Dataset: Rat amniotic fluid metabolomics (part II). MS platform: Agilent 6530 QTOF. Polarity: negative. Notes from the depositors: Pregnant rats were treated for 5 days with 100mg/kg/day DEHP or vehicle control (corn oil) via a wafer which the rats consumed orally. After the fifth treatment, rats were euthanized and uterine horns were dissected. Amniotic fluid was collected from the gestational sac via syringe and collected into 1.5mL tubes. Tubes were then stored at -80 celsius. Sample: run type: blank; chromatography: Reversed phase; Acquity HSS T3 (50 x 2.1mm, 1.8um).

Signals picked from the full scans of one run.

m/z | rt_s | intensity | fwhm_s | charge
643.278 | 1394 | 1.4e4 | 3 | 1
583.257 | 1394 | 1.3e4 | 4 | 1
309.280 | 1395 | 6.8e4 | 3 | 1
311.295 | 1395 | 1.8e4 | 3 | 1
355.285 | 1396 | 2.2e4 | 3 | 1
866.556 | 1396 | 1.3e4 | 5 | 1
842.556 | 1397 | 1.7e4 | 11 | 1
503.410 | 1397 | 1.1e4 | 13 | 1
844.569 | 1398 | 1.1e4 | 10 | 1
717.519 | 1401 | 1.6e4 | 4 | 1
605.407 | 1407 | 1.2e4 | 3 | 1
575.468 | 1408 | 2.4e4 | 12 | 1
846.586 | 1412 | 2.6e4 | 3 | 1
311.295 | 1415 | 3.3e4 | 3 | 1
719.536 | 1416 | 1.9e5 | 4 | 1
709.506 | 1416 | 2.3e4 | 4 | 1
787.523 | 1416 | 2.2e4 | 4 | 1
337.311 | 1419 | 1.7e4 | 3 | 1
577.484 | 1420 | 1.4e4 | 8 | 1
745.553 | 1422 | 2.0e5 | 4 | 1
735.522 | 1422 | 2.2e4 | 5 | 1
813.538 | 1422 | 2.1e4 | 5 | 1
906.618 | 1422 | 3.9e4 | 3 | 1
621.437 | 1424 | 1.5e4 | 3 | 1
557.458 | 1424 | 5.1e4 | 5 | 1
733.551 | 1428 | 9.3e4 | 4 | 1
801.538 | 1428 | 1.4e4 | 4 | 1
723.523 | 1428 | 1.3e4 | 4 | 1
446.376 | 1429 | 1.8e4 | 3 | 1
771.566 | 1429 | 1.1e4 | 5 | 1
421.227 | 1431 | 4.7e4 | 17 | 1
798.529 | 1431 | 1.7e4 | 4 | 1
544.451 | 1432 | 1.4e4 | 4 | 1
744.564 | 1432 | 5.6e4 | 4 | 1
734.537 | 1432 | 4.0e4 | 4 | 1
830.512 | 1432 | 1.1e4 | 4 | 1
774.531 | 1433 | 5.6e4 | 4 | 1
174.956 | 1434 | 1.2e4 | 50 | -
325.184 | 1435 | 1.1e4 | 16 | -
825.549 | 1437 | 1.3e4 | 4 | -
217.952 | 1438 | 1.1e4 | 29 | -
570.465 | 1438 | 1.1e4 | 3 | 1
800.544 | 1439 | 3.7e4 | 3 | 1
580.494 | 1439 | 3.5e4 | 3 | 1
815.552 | 1439 | 1.8e4 | 7 | 1
659.512 | 1439 | 1.8e4 | 3 | 1
737.536 | 1440 | 1.9e4 | 7 | 1
747.567 | 1441 | 3.6e5 | 5 | 1
824.546 | 1443 | 5.0e4 | 4 | 1
800.546 | 1444 | 3.5e4 | 5 | 1
850.562 | 1446 | 4.5e4 | 4 | 1
750.533 | 1446 | 1.6e4 | 3 | 1
491.360 | 1446 | 1.3e4 | 4 | 1
339.327 | 1446 | 1.4e4 | 3 | 1
568.495 | 1446 | 1.2e4 | 4 | 1
788.545 | 1447 | 1.8e4 | 4 | 1
738.509 | 1448 | 2.8e4 | 3 | 1
826.562 | 1448 | 1.2e5 | 5 | 1
894.548 | 1448 | 1.1e4 | 6 | 1
773.582 | 1450 | 7.3e4 | 4 | 1
365.342 | 1451 | 1.8e4 | 3 | 1
144.923 | 1451 | 1.3e4 | 15 | 1
776.545 | 1453 | 6.9e4 | 4 | 1
217.952 | 1453 | 1.2e4 | 16 | 1
749.581 | 1454 | 2.3e4 | 3 | 1
762.511 | 1455 | 2.1e5 | 4 | 1
850.563 | 1456 | 2.0e5 | 4 | 1
918.549 | 1456 | 1.3e4 | 5 | 1
840.532 | 1456 | 1.2e4 | 4 | 1
720.498 | 1456 | 3.0e4 | 4 | 1
816.532 | 1458 | 1.3e4 | 4 | 1
826.562 | 1459 | 3.2e5 | 4 | 1
738.509 | 1459 | 2.7e5 | 4 | 1
714.509 | 1462 | 2.0e5 | 4 | 1
582.511 | 1463 | 6.2e4 | 4 | 1
802.563 | 1463 | 4.4e5 | 6 | 1
788.524 | 1463 | 3.4e4 | 4 | 1
722.513 | 1463 | 1.3e4 | 4 | 1
746.513 | 1464 | 4.2e4 | 7 | 1
792.532 | 1464 | 1.6e4 | 7 | 1
764.525 | 1467 | 1.1e5 | 5 | 1
852.578 | 1467 | 1.1e5 | 4 | 1
896.563 | 1472 | 1.1e4 | 11 | 1
473.400 | 1472 | 2.3e4 | 3 | 1
814.507 | 1472 | 1.2e4 | 3 | 1
746.516 | 1473 | 7.6e5 | 3 | 1
100.934 | 1473 | 8.0e4 | 9 | -
608.527 | 1473 | 4.2e4 | 4 | 1
421.227 | 1473 | 3.6e4 | 7 | 1
325.184 | 1473 | 3.2e4 | 9 | -
144.923 | 1473 | 2.8e4 | 12 | 1
131.945 | 1473 | 1.3e4 | 8 | -
798.609 | 1473 | 1.2e4 | 3 | 1
740.526 | 1473 | 3.1e5 | 3 | 1
112.986 | 1473 | 6.3e4 | 5 | 1
734.514 | 1473 | 1.8e4 | 3 | 1
818.549 | 1473 | 1.5e4 | 9 | 1
828.579 | 1474 | 3.5e5 | 5 | 1
775.598 | 1474 | 6.8e4 | 4 | 1
857.520 | 1474 | 1.7e4 | 5 | 1
728.524 | 1474 | 1.1e4 | 3 | 1
764.526 | 1475 | 2.6e5 | 4 | 1
722.515 | 1475 | 2.1e6 | 4 | 1
810.566 | 1475 | 3.4e4 | 5 | 1
870.446 | 1475 | 1.1e4 | 4 | 1
584.526 | 1476 | 1.4e4 | 4 | 1
752.525 | 1476 | 1.2e4 | 4 | 1
514.276 | 1477 | 3.5e4 | 7 | 1
772.530 | 1479 | 7.4e4 | 6 | 1
698.514 | 1480 | 7.9e4 | 4 | 1
778.561 | 1480 | 3.9e4 | 4 | 1
786.566 | 1480 | 2.8e4 | 5 | 1
816.574 | 1482 | 2.9e4 | 4 | 1
217.952 | 1482 | 1.1e4 | 8 | 1
854.591 | 1483 | 2.9e4 | 6 | 1
836.581 | 1483 | 1.1e4 | 4 | 1
812.582 | 1484 | 3.9e4 | 4 | 1
801.613 | 1485 | 1.9e4 | 4 | -
748.531 | 1485 | 3.8e5 | 5 | 1
716.524 | 1487 | 7.6e4 | 4 | 1
804.578 | 1488 | 3.1e5 | 6 | 1
766.539 | 1488 | 1.6e4 | 5 | 1
724.530 | 1488 | 1.2e5 | 5 | 1
794.548 | 1488 | 1.5e4 | 7 | 1
736.529 | 1490 | 2.3e4 | 4 | 1
872.563 | 1490 | 1.1e4 | 9 | 1
659.490 | 1491 | 1.2e4 | 7 | 1
751.547 | 1492 | 1.3e4 | 5 | 1
790.540 | 1492 | 8.7e4 | 4 | 1
838.597 | 1492 | 2.9e4 | 5 | 1
774.545 | 1492 | 1.3e4 | 13 | -
878.593 | 1493 | 6.5e4 | 5 | 1
217.952 | 1495 | 1.1e4 | 8 | 1
736.530 | 1497 | 2.1e4 | 5 | 1
766.542 | 1498 | 4.6e5 | 5 | 1
854.594 | 1498 | 2.0e5 | 5 | 1
742.543 | 1502 | 3.9e5 | 4 | 1
830.595 | 1503 | 2.9e5 | 7 | 1
750.546 | 1503 | 1.8e4 | 11 | 1
820.565 | 1504 | 1.5e4 | 8 | 1
610.542 | 1504 | 1.3e4 | 6 | 1
635.490 | 1505 | 1.8e4 | 4 | 1
792.556 | 1506 | 1.6e4 | 5 | 1
898.580 | 1506 | 1.3e4 | 9 | 1
129.936 | 1506 | 1.1e4 | 35 | -
880.608 | 1508 | 2.6e4 | 5 | 1
700.528 | 1508 | 1.4e4 | 4 | 1
173.926 | 1508 | 1.1e4 | 7 | -
217.952 | 1509 | 1.5e4 | 41 | 1
818.592 | 1511 | 1.0e4 | 6 | 1
774.545 | 1513 | 2.9e4 | 5 | 1
675.477 | 1515 | 1.4e4 | 4 | 1
768.555 | 1518 | 1.4e4 | 4 | 1
924.595 | 1518 | 1.3e4 | 9 | 1
856.609 | 1518 | 1.1e5 | 6 | 1
661.505 | 1519 | 2.5e4 | 6 | 1
750.547 | 1520 | 2.3e5 | 5 | 1
651.477 | 1521 | 2.0e4 | 8 | 1
803.629 | 1523 | 2.9e4 | 6 | 1
726.544 | 1525 | 2.8e4 | 5 | 1
601.460 | 1528 | 1.2e4 | 5 | 1
840.614 | 1532 | 2.1e4 | 5 | 1
829.645 | 1534 | 5.5e4 | 6 | 1
744.555 | 1535 | 1.6e4 | 4 | 1
832.610 | 1537 | 9.6e4 | 6 | 1
900.595 | 1537 | 1.2e4 | 7 | 1
855.661 | 1541 | 8.1e4 | 6 | 1
923.647 | 1542 | 1.3e4 | 7 | 1
629.476 | 1545 | 1.3e4 | 7 | 1
627.476 | 1547 | 3.3e4 | 7 | 1
817.644 | 1551 | 1.1e4 | 8 | 1
858.624 | 1552 | 1.4e4 | 7 | 1
677.493 | 1554 | 1.2e4 | 6 | 1
843.658 | 1556 | 1.3e4 | 6 | -
653.492 | 1561 | 4.2e4 | 7 | 1
663.520 | 1561 | 1.3e4 | 6 | 1
843.660 | 1567 | 2.3e4 | 7 | 1
831.660 | 1580 | 3.3e4 | 8 | 1
654.560 | 1582 | 1.6e4 | 6 | 1
750.535 | 1582 | 1.5e4 | 6 | 1
847.647 | 1587 | 1.2e4 | 8 | 1
857.677 | 1588 | 7.8e4 | 7 | 1
925.663 | 1588 | 1.5e4 | 9 | 1
680.576 | 1590 | 1.9e4 | 5 | 1
776.550 | 1590 | 1.5e4 | 6 | 1
629.492 | 1594 | 3.0e4 | 7 | 1
857.678 | 1603 | 3.6e4 | 8 | 1
655.508 | 1612 | 2.7e4 | 8 | 1
778.567 | 1652 | 1.3e4 | 7 | 1
859.691 | 1666 | 1.1e4 | 9 | 1
778.566 | 1672 | 2.2e4 | 7 | 1
